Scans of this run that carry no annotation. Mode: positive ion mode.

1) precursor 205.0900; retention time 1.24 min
91.052	16
115.055	42
117.058	35
118.065	100
119.069	13
128.053	8
130.065	32
132.080	39
142.065	45
143.073	72
144.078	43
146.060	57
159.091	24
170.059	20

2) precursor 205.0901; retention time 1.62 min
91.053	13
115.055	47
117.059	37
118.066	100
119.069	13
130.066	30
132.082	29
142.066	35
143.074	76
144.079	46
146.061	68
159.092	15
170.061	20
188.071	9

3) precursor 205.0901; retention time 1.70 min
91.052	8
115.055	49
116.057	8
117.059	31
118.066	100
119.068	12
130.065	25
132.080	22
142.066	31
143.073	62
144.079	44
146.061	55
159.093	12
170.060	15

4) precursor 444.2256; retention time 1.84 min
130.050	12
146.061	4
147.076	24
173.126	13
188.073	8
227.103	17
244.130	100
245.132	15

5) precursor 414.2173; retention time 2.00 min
130.049	15
143.117	13
147.076	30
169.131	6
183.149	9
197.127	6
199.108	4
211.144	7
226.119	6
227.102	20
244.131	100
245.131	14

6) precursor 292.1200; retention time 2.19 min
118.066	18
119.055	5
132.082	8
136.075	12
142.066	7
143.073	6
144.080	19
146.060	68
147.061	9
158.086	6
159.091	20
170.059	11
188.071	100
189.073	18

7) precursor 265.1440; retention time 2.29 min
103.055	20
120.081	100
121.083	10
146.094	5
166.087	8

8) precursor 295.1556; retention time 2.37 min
91.053	25
107.050	4
109.063	5
119.050	42
120.056	5
136.076	100
137.080	9

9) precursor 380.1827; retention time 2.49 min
112.086	8
130.050	11
183.128	14
195.079	6
200.151	14
213.089	13
227.117	12
255.110	21
272.136	100
273.139	16
315.177	59
316.184	9
375.183	37
376.180	7

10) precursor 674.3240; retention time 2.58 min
147.078	9
227.103	4
233.131	15
244.131	100
245.133	12
261.127	7
268.165	4
407.193	5
504.244	6

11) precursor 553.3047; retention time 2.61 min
147.077	15
169.134	4
183.149	14
211.146	19
227.105	7
244.131	100
245.133	12

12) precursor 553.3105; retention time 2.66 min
147.077	14
183.150	13
211.145	21
227.104	7
244.131	100
245.133	12

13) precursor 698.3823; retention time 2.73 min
183.149	36
199.111	8
211.146	37
215.141	9
217.120	59
268.167	22
294.180	22
312.194	100
313.196	16
318.168	37
383.230	17
482.298	8
510.293	8
528.302	23

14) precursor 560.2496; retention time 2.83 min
120.082	7
141.103	16
169.098	19
217.134	9
245.115	100
246.118	13
298.157	5
316.166	8
392.181	5

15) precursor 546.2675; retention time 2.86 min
116.071	4
136.075	9
233.129	100
234.133	15
261.126	43
262.128	8
279.136	21
376.186	8

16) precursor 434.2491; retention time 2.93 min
129.103	38
130.050	16
141.104	15
147.077	31
216.136	26
217.134	17
227.105	22
244.131	100
245.134	27
263.140	20
297.193	23
315.205	18
353.219	18
369.250	19

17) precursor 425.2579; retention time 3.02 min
116.071	18
169.134	86
170.136	7
183.149	65
184.151	6
197.129	44
198.130	4
211.146	100
212.147	16
215.139	16
310.213	11
312.193	11

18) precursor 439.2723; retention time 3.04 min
183.150	9
211.146	7
229.156	100
230.160	12
326.209	57
327.211	11

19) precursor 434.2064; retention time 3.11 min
110.072	80
120.082	21
129.101	74
176.119	36
207.151	24
226.123	30
234.125	23
235.121	21
244.128	18
251.150	27
263.139	100
264.142	19
289.159	25
337.149	23

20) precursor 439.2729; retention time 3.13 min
183.149	19
211.145	16
229.156	100
230.159	12
326.209	56
327.212	10

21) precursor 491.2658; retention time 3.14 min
136.076	20
229.156	100
230.159	12
235.145	14
245.130	6

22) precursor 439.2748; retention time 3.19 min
183.149	25
211.145	23
229.156	100
230.159	11
326.209	56
327.212	11

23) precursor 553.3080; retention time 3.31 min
200.140	15
228.134	5
229.155	100
230.159	9
326.208	95
327.210	16

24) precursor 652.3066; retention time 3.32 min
136.077	10
183.150	16
211.146	26
233.130	15
261.124	9
279.135	100
280.138	14
374.206	8
442.199	8

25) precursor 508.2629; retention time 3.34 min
136.076	52
155.083	29
183.149	36
211.144	14
217.135	33
226.152	20
229.154	100
230.157	20
233.128	18
244.166	42
252.135	29
326.207	16
337.223	52
365.219	21

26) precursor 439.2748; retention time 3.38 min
116.071	13
126.057	4
183.150	95
184.153	14
211.145	100
212.148	15
229.156	47
324.231	8
326.209	23

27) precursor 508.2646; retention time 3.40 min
120.080	11
136.076	50
155.083	24
183.151	27
217.134	27
229.156	100
230.160	23
233.131	13
244.166	42
249.161	18
252.137	17
337.226	48
338.229	11
365.218	18

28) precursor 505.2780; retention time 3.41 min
120.081	4
136.076	35
155.084	8
183.151	12
217.135	13
229.156	100
230.158	13
233.129	6
244.167	18
245.133	6
249.160	13
252.137	7
337.223	21
365.223	6

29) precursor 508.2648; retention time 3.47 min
120.082	21
136.076	52
155.082	47
183.150	38
217.134	57
226.156	18
233.129	30
240.172	23
244.166	91
245.139	18
252.135	47
261.125	19
337.225	100
365.218	44

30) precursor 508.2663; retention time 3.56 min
120.080	19
136.076	34
155.081	40
183.149	35
217.134	49
226.157	18
233.129	26
244.166	89
245.133	20
252.134	45
261.125	19
337.225	100
338.227	17
365.218	38

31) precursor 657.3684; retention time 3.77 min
171.150	6
199.144	14
263.140	60
264.142	9
360.193	100
361.195	17

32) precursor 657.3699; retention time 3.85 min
171.150	4
199.144	14
263.141	52
264.142	8
360.193	100
361.195	20

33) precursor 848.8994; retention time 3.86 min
244.130	28
245.131	4
341.182	100
342.187	13
474.213	11
530.781	6
684.346	11

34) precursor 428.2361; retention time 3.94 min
169.135	36
171.115	29
197.129	43
199.110	64
236.141	9
263.141	50
280.166	21
296.198	36
297.198	8
298.178	100
299.181	19
369.252	22
397.246	54
398.248	12

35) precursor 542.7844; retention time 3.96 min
119.081	6
169.136	16
197.128	23
199.111	5
230.115	22
263.140	100
264.143	17
280.168	7
296.198	21
298.180	11
331.160	10
360.193	37
361.199	12
397.243	5

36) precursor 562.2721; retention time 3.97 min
120.082	23
129.103	16
169.136	15
209.093	11
217.132	16
226.155	31
245.133	10
263.142	100
264.144	21
303.180	9
326.175	17
373.224	13
389.218	11
536.287	19

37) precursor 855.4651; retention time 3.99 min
197.129	6
199.110	6
263.140	25
296.197	9
298.178	23
360.193	100
361.195	16
369.250	7
395.262	6
397.245	42
398.246	9
468.319	7
496.313	24
497.315	7

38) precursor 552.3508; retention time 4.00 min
183.150	26
211.146	37
212.148	5
229.156	100
230.159	11
324.229	7

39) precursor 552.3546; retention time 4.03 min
183.150	23
211.146	41
212.148	5
229.156	100
230.160	12
324.230	7

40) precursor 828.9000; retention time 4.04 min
209.095	8
226.121	17
244.130	37
245.133	6
323.172	10
341.183	100
342.187	16
395.229	9
406.207	8
434.202	21
436.251	6
526.267	10
531.258	7
673.340	10

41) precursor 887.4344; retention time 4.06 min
155.082	20
183.150	28
233.130	21
252.135	27
261.125	19
263.140	15
268.166	13
337.225	90
338.227	20
365.219	100
366.221	20
408.190	12
480.281	99
481.284	33

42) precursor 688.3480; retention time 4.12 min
155.081	21
169.134	92
170.138	11
197.128	28
255.098	12
263.142	10
310.213	17
338.135	100
339.136	21
409.208	68
410.226	10
437.203	49
438.210	12
573.311	10

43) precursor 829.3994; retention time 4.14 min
209.094	7
226.121	18
244.131	38
323.174	9
341.183	100
342.185	15
395.230	11
406.210	7
434.204	22
436.254	7
526.269	12
531.258	8
645.343	6
673.339	12

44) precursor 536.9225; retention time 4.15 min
120.082	14
129.102	32
169.135	23
197.129	12
213.125	11
217.134	29
226.155	44
240.135	22
245.130	17
263.141	100
264.146	20
326.173	17
371.187	14
389.191	17

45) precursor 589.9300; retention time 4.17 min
120.080	32
183.151	35
211.145	46
217.134	60
218.137	16
226.156	13
231.171	20
245.131	100
246.133	24
263.140	57
324.232	22
358.212	48
441.308	18
443.299	15

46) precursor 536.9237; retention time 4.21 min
120.080	21
129.103	30
169.134	33
181.107	11
197.127	11
217.135	35
226.155	46
240.138	14
241.124	14
245.129	19
263.140	100
326.174	15
371.186	13
389.197	20

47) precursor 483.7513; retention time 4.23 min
140.071	11
169.134	68
197.128	57
263.140	100
264.141	17
292.130	14
296.199	74
297.203	13
310.142	31
360.192	34
381.213	21
393.249	16
395.264	35
409.208	23

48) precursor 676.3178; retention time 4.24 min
120.081	11
169.134	9
181.099	6
197.129	7
217.136	12
226.156	33
229.104	7
245.128	10
263.140	100
264.143	12
326.174	10
360.196	7
376.168	14
389.216	11

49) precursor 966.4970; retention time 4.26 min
263.141	21
360.194	100
361.196	16
381.214	6
409.209	16
480.283	4
508.278	19
509.278	4

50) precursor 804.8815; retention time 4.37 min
129.104	13
169.131	5
217.133	6
226.154	13
240.137	7
263.140	100
264.142	18
326.171	7
360.190	8
361.191	5
374.167	6
389.188	17
633.328	6
714.383	6

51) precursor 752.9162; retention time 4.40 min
183.150	4
211.146	5
263.141	69
264.143	11
308.199	5
360.194	100
361.197	21
537.303	4
638.356	5

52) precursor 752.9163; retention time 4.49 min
211.144	5
263.141	60
264.143	9
308.198	5
360.193	100
361.195	19
638.352	5

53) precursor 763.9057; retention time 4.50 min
183.149	13
195.115	7
211.145	12
263.141	60
264.145	12
308.198	8
360.192	100
361.194	24
382.175	5
707.396	16
707.900	15
708.399	9

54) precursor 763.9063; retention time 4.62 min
126.056	5
183.147	17
211.146	19
229.156	6
263.141	57
264.142	6
308.193	11
360.193	100
361.198	22
362.194	5
707.392	17
707.901	14
708.400	7

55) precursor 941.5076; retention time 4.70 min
136.076	45
169.135	17
181.100	22
197.127	19
211.147	23
231.172	23
258.110	16
292.132	100
293.129	16
310.212	12
324.228	19
421.173	67
422.174	13
441.307	37

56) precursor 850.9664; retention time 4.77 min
169.135	60
183.150	22
197.129	10
211.145	23
231.172	35
324.229	15
338.135	54
339.137	11
409.209	55
410.216	12
437.204	100
438.207	22
441.308	25
550.286	27

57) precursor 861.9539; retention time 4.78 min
169.134	78
183.150	37
197.129	20
211.146	31
231.172	48
324.231	21
338.135	71
409.210	64
437.204	100
438.208	24
441.306	32
649.815	25
754.889	21
755.388	19

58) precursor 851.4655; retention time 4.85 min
169.135	47
183.149	20
197.127	12
211.146	23
231.172	42
324.229	21
338.134	48
409.209	54
410.216	12
437.204	100
438.207	21
441.306	22
461.271	10
550.287	22

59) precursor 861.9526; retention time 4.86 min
169.134	96
183.151	44
197.129	25
211.145	40
231.172	44
232.174	16
338.137	77
409.205	71
437.202	100
438.207	27
441.304	50
550.287	26
741.948	19
812.441	20

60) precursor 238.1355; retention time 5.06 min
108.079	5
109.066	10
119.083	13
121.088	7
136.110	32
148.079	25
150.127	6
178.122	100
179.126	19

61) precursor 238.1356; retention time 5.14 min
108.079	4
109.065	8
119.085	9
120.081	5
121.086	9
135.103	5
136.111	32
148.076	41
149.081	7
178.123	100
179.124	13

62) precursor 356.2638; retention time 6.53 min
96.081	11
142.087	26
310.275	100
311.280	24

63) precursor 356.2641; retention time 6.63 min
96.080	11
142.087	22
310.275	100
311.278	21

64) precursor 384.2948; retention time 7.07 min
124.112	13
133.067	23
152.106	17
170.118	24
198.113	12
216.124	4
284.255	4
338.307	100
339.310	25

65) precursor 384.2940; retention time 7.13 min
107.083	4
124.112	9
133.066	22
152.107	14
170.118	22
198.113	14
223.075	5
338.306	100
339.307	18

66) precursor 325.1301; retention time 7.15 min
165.071	19
167.086	97
168.089	19
177.070	41
178.078	71
179.085	37
194.072	23
195.082	100
196.083	19
205.067	91
206.070	17
223.076	73
224.081	18
233.062	30

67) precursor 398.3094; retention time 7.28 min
98.060	7
138.128	9
144.065	10
166.125	5
184.134	49
185.137	6
212.128	7
230.138	7
352.322	100
353.325	33

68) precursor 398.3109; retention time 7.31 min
98.059	6
138.128	14
144.066	5
156.064	5
166.123	4
184.134	44
212.127	6
352.321	100
353.324	27
354.329	4

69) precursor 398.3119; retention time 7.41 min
98.059	4
138.128	15
156.066	4
166.124	4
184.134	28
212.130	5
352.323	100
353.325	26

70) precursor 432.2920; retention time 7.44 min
172.113	18
200.108	19
218.119	63
219.121	6
246.113	8
386.306	100
387.309	29

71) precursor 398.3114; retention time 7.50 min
98.059	5
138.129	14
156.065	5
166.124	7
184.134	33
212.129	5
230.140	5
352.323	100
353.325	25

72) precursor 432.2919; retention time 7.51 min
172.113	18
200.109	14
218.119	54
219.124	7
246.113	11
264.125	5
386.307	100
387.309	33
388.313	5

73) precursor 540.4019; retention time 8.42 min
102.088	6
283.264	40
284.272	9
340.323	100
341.325	25
366.338	5

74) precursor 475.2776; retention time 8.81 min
251.047	100
252.053	12
307.109	91
308.113	23
363.171	80
364.175	19

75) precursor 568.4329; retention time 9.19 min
102.090	4
311.296	39
312.300	8
368.353	100
369.356	24
370.357	5
394.372	6

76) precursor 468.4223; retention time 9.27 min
102.089	5
311.294	78
312.300	16
328.320	15
329.329	5
368.352	100
369.355	32
370.356	5

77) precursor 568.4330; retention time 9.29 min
102.089	9
123.118	7
311.294	33
368.353	100
369.353	30
394.368	7

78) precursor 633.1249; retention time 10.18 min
176.074	48
223.063	51
225.051	56
266.994	35
283.051	51
285.009	71
287.012	38
299.059	63
300.063	39
301.060	53
355.070	62
356.068	77
357.068	100
358.065	46

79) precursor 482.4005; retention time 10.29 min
98.060	5
138.128	17
156.062	8
184.133	36
230.146	6
368.354	5
436.416	100
437.414	35
438.415	6

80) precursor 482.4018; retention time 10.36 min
98.059	6
138.129	8
156.068	6
166.122	8
184.135	32
185.136	6
212.132	6
230.139	7
368.352	5
436.414	100
437.416	27
438.423	6

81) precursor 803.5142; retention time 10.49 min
301.142	11
413.267	100
414.267	24

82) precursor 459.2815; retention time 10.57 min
235.053	75
236.056	11
291.115	100
292.121	20
347.179	82
348.182	16

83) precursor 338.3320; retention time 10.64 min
95.085	46
107.085	54
114.091	41
121.102	62
125.102	29
135.118	37
139.110	40
149.134	67
163.149	34
177.163	32
296.331	100
297.332	32
303.304	40
321.318	50

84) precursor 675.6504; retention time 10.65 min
240.234	4
254.249	4
268.265	4
303.304	27
304.310	5
321.317	38
322.319	9
338.343	100
339.346	26
340.349	4

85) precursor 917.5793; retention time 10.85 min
203.108	6
259.170	100
260.174	24
415.175	36
416.176	11
471.237	25
472.239	8
527.300	23
528.302	7
563.228	6

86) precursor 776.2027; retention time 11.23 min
223.065	28
225.047	17
267.001	12
281.052	16
285.012	28
299.062	39
341.017	17
355.072	100
356.074	27
357.070	14
359.029	33
360.030	10
371.101	12
429.088	16

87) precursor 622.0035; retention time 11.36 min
335.221	58
455.984	44
475.989	42
477.991	60
537.314	40
540.008	100
558.021	35

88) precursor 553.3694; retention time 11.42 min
263.199	6
313.182	100
314.184	20
315.180	6

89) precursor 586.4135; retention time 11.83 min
306.129	7
362.187	17
418.250	33
419.255	10
474.313	100
475.315	45
476.321	5
530.377	23
531.388	7

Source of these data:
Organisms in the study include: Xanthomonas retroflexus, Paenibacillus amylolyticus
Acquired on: microTOF LC
This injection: extract: pooled methanol, butanol and ethyl acetate; medium: 50% tryptic soy agar; time: 24 h
Study: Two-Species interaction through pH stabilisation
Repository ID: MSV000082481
